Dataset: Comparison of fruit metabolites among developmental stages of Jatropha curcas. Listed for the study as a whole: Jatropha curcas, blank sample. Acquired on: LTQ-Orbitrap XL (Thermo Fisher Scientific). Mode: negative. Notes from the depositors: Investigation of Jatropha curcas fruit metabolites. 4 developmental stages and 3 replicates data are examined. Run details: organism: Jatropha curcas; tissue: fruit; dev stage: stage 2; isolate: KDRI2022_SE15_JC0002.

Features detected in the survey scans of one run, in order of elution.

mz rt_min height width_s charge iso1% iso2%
328.103 6.78 5.0e6 9 1 12 1
415.108 6.83 2.1e7 11 1 15 2
723.218 6.83 1.5e6 8 1 26 7
182.046 6.83 1.1e6 8 1 6 -
251.040 6.86 5.0e6 16 1 8 2
223.046 6.86 4.8e6 13 1 6 2
205.035 6.86 4.1e6 21 1 6 -
269.051 6.86 3.8e6 13 1 7 4
173.009 6.86 3.6e6 20 1 5 1
742.066 6.86 2.4e6 8 1 19 4
387.113 6.86 2.0e6 15 - - -
173.093 6.86 1.7e6 5 - - -
313.041 6.89 1.8e6 10 1 8 -
129.019 6.89 1.6e6 20 - - -
572.154 6.89 1.4e6 12 1 22 7
236.023 6.89 1.2e6 10 - - -
365.156 6.89 1.1e6 8 1 17 -
443.014 6.89 1.1e6 12 1 12 52
173.093 6.92 5.9e6 7 1 7 -
397.145 6.92 4.6e6 7 1 14 -
401.129 6.92 1.6e6 8 1 12 -
379.135 6.92 1.1e6 7 - - -
209.066 6.94 1.0e7 7 1 6 1
433.119 6.94 1.6e6 8 1 12 -
365.119 6.94 1.2e6 8 1 10 -
149.045 6.97 7.1e6 7 1 7 -
401.093 6.97 3.1e6 10 1 11 -
373.098 6.97 1.6e6 8 1 10 -
348.102 6.97 1.1e6 16 1 19 -
403.108 6.97 1.1e6 16 1 12 -
144.030 7.00 2.2e6 5 - - -
491.161 7.00 1.1e6 8 1 14 -
341.072 7.03 7.2e6 7 1 10 1
371.082 7.03 6.5e6 8 1 11 -
383.082 7.03 4.8e6 12 1 11 -
540.128 7.03 2.9e6 7 1 20 -
281.014 7.03 2.0e6 8 1 8 -
226.996 7.03 1.3e6 7 - - -
410.988 7.03 1.1e6 8 1 19 61
368.083 7.03 1.1e6 8 1 13 -
336.057 7.05 2.5e7 5 1 12 -
237.025 7.05 5.3e6 8 1 7 -
383.046 7.05 4.5e6 5 1 10 -
219.014 7.05 2.4e6 24 - - -
365.036 7.05 2.0e6 5 - - -
648.198 7.05 1.7e6 7 - - -
456.135 7.05 1.5e6 7 1 15 -
413.057 7.05 1.5e6 5 - - -
191.019 7.05 1.3e6 10 1 13 -
515.055 7.05 1.2e6 7 - - -
486.145 7.05 1.2e6 5 1 19 -
325.041 7.08 1.0e7 8 1 9 2
605.192 7.08 3.1e6 7 1 19 -
643.171 7.08 1.9e6 7 1 23 -
473.150 7.08 1.1e6 7 1 17 -
115.004 7.11 7.8e6 5 1 4 1
637.182 7.11 3.1e6 6 1 20 3
337.077 7.11 1.4e6 6 1 11 -
455.103 7.11 1.3e6 6 1 14 -
777.193 7.11 1.2e6 6 1 29 8
739.214 7.11 1.1e6 6 - - -
133.014 7.14 1.3e8 8 1 4 1
267.035 7.14 1.3e7 6 1 8 2
134.017 7.14 5.7e6 8 1 2 -
115.004 7.16 7.8e6 11 1 4 1
611.143 7.16 6.5e6 10 1 15 5
115.004 7.19 6.9e6 6 1 4 1
134.017 7.21 3.3e6 10 - - -
304.991 7.30 2.3e6 52 1 8 -
133.014 7.33 6.6e7 17 - - -
475.129 7.33 1.2e6 44 - - -
101.024 7.41 1.2e6 32 1 3 -
145.014 7.44 2.4e6 17 1 5 -
207.051 7.47 3.2e6 48 - - -
133.014 7.55 3.5e7 14 - - -
133.014 7.75 3.8e7 20 - - -
179.056 7.92 7.0e6 15 - - -
133.014 8.04 1.9e7 19 - - -
179.056 8.04 6.8e6 7 - - -
203.019 8.27 5.0e6 32 1 6 1
179.056 8.30 6.5e6 49 - - -
173.045 8.36 1.8e6 34 1 6 -
207.050 8.39 3.1e6 79 - - -
219.050 8.42 1.6e6 33 1 7 -
161.045 8.45 2.0e6 55 - - -
348.101 8.60 4.6e6 51 1 15 4
133.050 8.63 2.0e6 19 1 5 -
111.009 8.80 3.6e6 8 - - -
421.001 8.88 1.6e6 34 1 12 -
1021.344 8.94 1.2e6 32 - - -
111.009 8.96 6.2e6 19 1 4 -
129.019 8.96 1.3e6 27 1 5 -
191.019 8.99 6.8e7 25 1 0 1
383.045 8.99 8.3e6 22 1 12 2
192.022 8.99 4.5e6 25 1 19 1
179.056 9.27 6.1e6 12 - - -
348.101 9.53 4.9e6 28 - - -
605.191 9.56 1.9e6 9 1 25 -
695.186 9.62 1.4e6 7 1 21 -
111.009 9.65 4.5e6 5 - - -
